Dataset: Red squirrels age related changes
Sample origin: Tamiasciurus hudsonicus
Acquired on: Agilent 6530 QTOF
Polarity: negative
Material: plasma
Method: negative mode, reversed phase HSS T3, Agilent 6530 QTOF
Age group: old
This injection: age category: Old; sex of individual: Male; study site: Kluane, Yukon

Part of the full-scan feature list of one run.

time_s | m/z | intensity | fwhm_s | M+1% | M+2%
1393 | 567.536 | 7.1e3 | 2 | 41 | -
1393 | 661.434 | 4.3e3 | 5 | 43 | 30
1393 | 680.497 | 3.8e3 | 3 | 52 | -
1393 | 601.202 | 3.5e3 | 4 | - | -
1393 | 442.228 | 2.9e3 | 3 | - | -
1393 | 839.472 | 1.9e3 | 4 | - | -
1393 | 826.462 | 1.8e3 | 3 | - | -
1393 | 825.471 | 1.7e3 | 4 | - | -
1393 | 549.193 | 1.6e3 | 6 | - | -
1393 | 446.190 | 9.8e3 | 4 | 37 | 43
1393 | 470.199 | 8.0e3 | 5 | 28 | 15
1393 | 460.170 | 6.5e3 | 3 | 39 | 45
1393 | 669.461 | 4.6e3 | 5 | 49 | 55
1393 | 684.458 | 3.8e3 | 4 | 60 | 46
1393 | 727.477 | 2.9e3 | 3 | 43 | -
1393 | 409.136 | 2.6e3 | 4 | - | -
1393 | 946.730 | 2.0e3 | 3 | 89 | 45
1393 | 787.462 | 1.7e3 | 4 | - | -
1394 | 341.223 | 1.1e4 | 4 | 21 | 34
1394 | 725.491 | 5.0e3 | 3 | 44 | -
1394 | 409.209 | 5.0e3 | 4 | - | -
1394 | 907.727 | 4.6e3 | 3 | 67 | 61
1394 | 489.215 | 4.5e3 | 19 | 23 | -
1394 | 428.190 | 4.5e3 | 4 | - | -
1394 | 895.772 | 4.3e3 | 3 | 59 | -
1394 | 132.939 | 3.6e3 | 30 | - | -
1394 | 963.758 | 3.5e3 | 2 | - | -
1394 | 659.441 | 3.4e3 | 5 | 54 | -
1394 | 957.736 | 3.1e3 | 3 | 47 | -
1394 | 648.469 | 2.9e3 | 3 | 63 | -
1394 | 440.157 | 2.6e3 | 3 | - | -
1394 | 398.212 | 2.4e3 | 3 | - | -
1394 | 762.473 | 2.1e3 | 3 | - | -
1394 | 889.750 | 2.0e3 | 2 | - | -
1394 | 666.455 | 4.4e3 | 3 | 64 | 20
1394 | 719.473 | 3.1e3 | 4 | 47 | -
1394 | 481.208 | 2.7e3 | 7 | - | -
1394 | 437.198 | 2.5e3 | 3 | 33 | -
1394 | 411.201 | 2.1e3 | 4 | - | -
1395 | 413.134 | 2.4e3 | 4 | - | -
1395 | 477.198 | 2.2e3 | 4 | 29 | -
1395 | 542.164 | 1.7e3 | 4 | 53 | -
1395 | 587.204 | 2.1e3 | 6 | - | -
1396 | 431.196 | 8.9e3 | 4 | 28 | -
1396 | 555.210 | 1.8e3 | 5 | - | -
1396 | 433.222 | 4.8e3 | 4 | - | -
1396 | 593.363 | 1.9e3 | 3 | - | -
1397 | 637.390 | 5.3e3 | 3 | 45 | 16
1397 | 583.263 | 2.4e3 | 3 | 46 | -
1398 | 536.372 | 3.8e3 | 3 | 36 | -
1398 | 720.499 | 2.9e3 | 3 | - | -
1398 | 377.267 | 9.4e3 | 3 | 23 | -
1398 | 359.295 | 7.1e3 | 3 | 28 | -
1398 | 447.183 | 6.0e3 | 4 | - | -
1398 | 746.516 | 4.8e3 | 3 | 69 | -
1398 | 345.257 | 4.4e3 | 3 | 20 | -
1398 | 449.181 | 4.3e3 | 4 | - | -
1398 | 428.182 | 3.4e3 | 4 | - | -
1398 | 721.497 | 3.3e3 | 3 | 45 | -
1398 | 614.397 | 2.9e3 | 4 | 51 | 53
1398 | 445.252 | 2.7e3 | 3 | 33 | -
1398 | 472.206 | 2.4e3 | 4 | 49 | 49
1398 | 355.284 | 2.4e3 | 4 | - | -
1398 | 429.187 | 1.9e3 | 4 | - | -
1399 | 311.293 | 1.0e4 | 3 | 26 | -
1399 | 457.216 | 9.4e3 | 2 | - | -
1399 | 438.208 | 4.6e3 | 3 | - | -
1399 | 459.212 | 3.6e3 | 4 | 42 | -
1399 | 496.213 | 3.1e3 | 4 | - | -
1399 | 367.238 | 2.3e3 | 4 | - | -
1399 | 435.220 | 1.8e3 | 3 | - | -
1399 | 497.211 | 1.8e3 | 3 | - | -
1399 | 627.222 | 1.8e3 | 4 | 53 | -
1399 | 410.209 | 1.8e3 | 3 | - | -
1399 | 507.227 | 1.7e3 | 3 | - | -
1400 | 132.942 | 1.7e3 | 4 | - | -
1402 | 650.440 | 2.9e3 | 3 | - | -
1402 | 870.583 | 1.7e3 | 3 | - | -
1402 | 691.506 | 1.7e3 | 4 | - | -
1403 | 846.585 | 5.8e3 | 5 | 47 | 21
1403 | 589.446 | 5.3e3 | 3 | 39 | -
1403 | 470.232 | 3.0e3 | 3 | 39 | -
1403 | 161.045 | 1.8e3 | 4 | - | -
1404 | 553.427 | 7.3e3 | 3 | 38 | -
1404 | 369.336 | 7.2e3 | 2 | 22 | -
1404 | 573.451 | 6.1e3 | 2 | 33 | 26
1404 | 279.233 | 5.7e3 | 2 | 21 | -
1404 | 173.927 | 5.4e3 | 5 | - | -
1404 | 281.248 | 4.3e3 | 3 | 19 | -
1404 | 255.233 | 4.1e3 | 3 | 17 | -
1404 | 527.410 | 2.7e3 | 3 | 45 | -
1404 | 168.030 | 2.2e3 | 3 | - | -
1404 | 197.022 | 2.0e3 | 4 | - | -
1404 | 277.216 | 1.8e3 | 3 | - | -
1404 | 449.312 | 1.7e3 | 3 | - | -
1406 | 524.300 | 1.8e3 | 9 | - | -
1406 | 335.295 | 4.0e3 | 3 | 17 | -
1406 | 457.235 | 3.2e3 | 20 | 26 | -
1407 | 385.310 | 4.0e3 | 4 | 36 | -
1407 | 102.946 | 2.2e3 | 15 | - | -
1407 | 433.236 | 5.3e3 | 16 | 23 | -
1408 | 561.379 | 2.1e3 | 3 | - | -
1408 | 583.375 | 2.1e3 | 4 | 33 | 51
1408 | 593.407 | 1.9e3 | 4 | - | -
1408 | 180.972 | 1.7e3 | 73 | - | -
1410 | 553.425 | 4.9e3 | 5 | - | -
1411 | 716.486 | 2.3e3 | 3 | - | -
1411 | 638.439 | 2.5e3 | 7 | 40 | -
1412 | 619.289 | 8.9e3 | 29 | - | -
1412 | 785.543 | 4.3e3 | 3 | 47 | 17
1413 | 637.432 | 2.2e3 | 3 | - | -
1413 | 627.403 | 2.2e3 | 3 | 55 | 58
1413 | 182.900 | 2.0e3 | 24 | - | -
1414 | 620.292 | 2.9e3 | 21 | - | -
1414 | 136.893 | 4.8e3 | 40 | - | -
1415 | 575.468 | 2.6e3 | 4 | 36 | -
1415 | 857.519 | 7.1e3 | 23 | 56 | 23
1416 | 846.580 | 1.8e3 | 6 | 62 | -
1416 | 848.598 | 1.8e3 | 4 | 55 | -
1417 | 555.441 | 7.6e3 | 11 | 41 | -
1417 | 768.538 | 1.9e3 | 4 | - | -
1418 | 138.894 | 2.7e3 | 21 | - | -
1418 | 102.946 | 2.4e3 | 10 | - | -
1420 | 326.187 | 4.1e3 | 33 | - | -
1420 | 749.545 | 1.8e3 | 4 | - | -
1420 | 411.220 | 1.8e3 | 3 | - | -
1420 | 484.251 | 1.0e4 | 3 | 40 | 12
1420 | 459.227 | 6.1e3 | 3 | 28 | 45
1420 | 449.197 | 3.7e3 | 3 | 27 | 64
1420 | 750.547 | 3.7e3 | 3 | 53 | -
1420 | 379.282 | 3.6e3 | 3 | - | -
1420 | 440.224 | 3.4e3 | 3 | - | -
1420 | 787.525 | 3.1e3 | 4 | - | -
1420 | 498.229 | 2.7e3 | 3 | 39 | -
1420 | 474.222 | 2.3e3 | 3 | 51 | -
1420 | 430.193 | 1.8e3 | 4 | - | -
1421 | 709.506 | 4.2e3 | 5 | 45 | 50
1421 | 787.520 | 3.0e3 | 4 | - | -
1421 | 769.548 | 2.4e3 | 4 | 51 | -
1421 | 629.240 | 2.0e3 | 3 | 51 | -
1422 | 615.482 | 1.7e3 | 9 | - | -
1423 | 652.456 | 9.7e3 | 4 | 36 | 10
1423 | 642.428 | 1.8e3 | 3 | 43 | 43
1423 | 386.236 | 1.7e3 | 16 | 33 | -
1424 | 787.545 | 2.0e3 | 3 | - | -
1424 | 752.542 | 1.7e3 | 4 | 38 | 48
1424 | 337.311 | 7.2e3 | 4 | 25 | -
1425 | 510.267 | 3.1e3 | 4 | 49 | -
1425 | 557.458 | 8.9e3 | 8 | 42 | 10
1426 | 735.520 | 7.3e3 | 4 | 40 | 43
1426 | 772.522 | 4.7e3 | 4 | 60 | -
1426 | 684.409 | 3.2e3 | 7 | 51 | 20
1426 | 881.518 | 3.1e3 | 4 | 57 | -
1426 | 102.934 | 2.1e3 | 3 | - | -
1426 | 148.930 | 1.7e3 | 17 | - | -
1426 | 813.530 | 7.7e3 | 4 | - | -
1426 | 803.512 | 1.6e3 | 4 | 54 | 61
1427 | 231.931 | 4.9e3 | 29 | - | -
1427 | 248.961 | 3.5e3 | 73 | - | -
1427 | 348.944 | 2.8e3 | 5 | - | -
1427 | 958.504 | 2.8e3 | 4 | 62 | 25
1427 | 890.516 | 6.6e3 | 4 | 56 | 24
1427 | 812.501 | 6.3e3 | 5 | - | -
1427 | 218.954 | 3.5e3 | 12 | - | -
1427 | 880.492 | 2.0e3 | 5 | - | -
1428 | 818.556 | 6.7e3 | 4 | 48 | 15
1428 | 810.527 | 2.1e3 | 4 | 55 | -
1428 | 765.576 | 7.2e3 | 4 | 52 | 19
1428 | 173.959 | 5.0e3 | 14 | - | -
1429 | 348.951 | 2.6e3 | 6 | - | -
1429 | 207.923 | 2.5e3 | 34 | - | -
1429 | 755.546 | 1.7e3 | 4 | - | -
1429 | 750.531 | 1.9e3 | 3 | 39 | 41
1430 | 833.528 | 5.9e3 | 3 | - | -
1430 | 174.956 | 4.9e3 | 84 | - | -
1431 | 788.503 | 1.8e3 | 7 | 53 | 37
1432 | 801.538 | 7.6e3 | 4 | 47 | 18
1432 | 723.522 | 7.1e3 | 3 | 48 | 47
1432 | 869.526 | 3.1e3 | 4 | 48 | -
1432 | 859.509 | 1.6e3 | 5 | 52 | -
1432 | 798.530 | 8.3e3 | 8 | 52 | 17
1432 | 763.560 | 3.3e3 | 3 | 49 | -
1432 | 791.510 | 2.2e3 | 4 | 54 | 58
1433 | 866.518 | 1.8e3 | 8 | - | -
1433 | 138.892 | 1.7e3 | 3 | - | -
1433 | 489.215 | 6.8e3 | 8 | - | -
1433 | 872.544 | 2.5e3 | 4 | 79 | 43
1434 | 363.326 | 1.9e3 | 5 | - | -
1434 | 134.892 | 5.2e3 | 11 | 15 | -
1434 | 446.377 | 2.8e3 | 3 | 32 | -
1434 | 165.896 | 2.7e3 | 9 | - | -
1434 | 293.178 | 1.7e3 | 13 | - | -
1435 | 207.836 | 2.1e3 | 5 | - | -
1435 | 449.364 | 1.9e3 | 3 | - | -
1435 | 163.898 | 8.6e3 | 6 | - | -
1435 | 119.908 | 7.1e3 | 6 | 13 | 39
1435 | 165.894 | 2.8e3 | 7 | - | -
1435 | 352.917 | 2.1e3 | 18 | - | -
1435 | 153.868 | 1.8e3 | 11 | - | -
1435 | 490.219 | 1.8e3 | 9 | - | -
